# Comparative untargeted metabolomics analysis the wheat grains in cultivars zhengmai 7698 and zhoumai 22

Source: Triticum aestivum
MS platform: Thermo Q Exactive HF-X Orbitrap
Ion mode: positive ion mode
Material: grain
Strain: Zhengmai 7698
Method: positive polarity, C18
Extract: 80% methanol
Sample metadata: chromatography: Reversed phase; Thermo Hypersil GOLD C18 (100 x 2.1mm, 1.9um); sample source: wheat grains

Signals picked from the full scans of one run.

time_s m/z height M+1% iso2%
31 166.9851 1.9e8 - -
31 262.9164 1.7e8 4 2
31 163.9878 1.2e8 - -
31 120.9796 1.1e8 2 -
31 168.9805 7.5e7 - -
31 205.9881 4.6e7 - -
31 121.9875 4.1e7 - -
31 295.9281 2.8e7 - -
31 294.9426 4.1e7 - -
31 116.9861 3.2e8 2 -
31 149.0123 2.9e8 4 1
31 221.1288 4.2e7 13 -
31 133.0348 2.7e7 12 18
32 134.9966 7.3e7 3 -
34 163.9768 5.6e7 4 -
35 127.0392 3.3e7 7 -
43 132.9585 2.9e7 - -
52 149.9612 2.9e7 - -
55 149.9611 3.0e7 3 -
61 149.9611 3.1e7 - -
68 119.0191 1.8e8 3 19
68 145.0346 1.8e8 3 15
68 133.0346 8.6e7 3 17
68 218.9837 8.2e7 25 28
68 159.0503 6.9e7 3 14
68 101.0088 6.5e7 2 17
68 132.9983 5.0e7 2 30
68 147.0502 4.4e7 3 16
68 232.9995 4.2e7 23 27
68 127.0242 3.9e7 5 15
68 105.0036 3.2e7 - -
68 147.0139 2.9e7 12 20
68 153.9671 2.8e7 2 -
68 120.0200 2.7e7 10 -
70 161.1285 4.3e7 8 -
71 127.1231 9.5e7 8 -
71 147.1128 4.8e7 7 -
71 130.0864 3.1e7 6 -
73 320.8663 2.9e7 14 35
74 290.8471 3.3e8 4 29
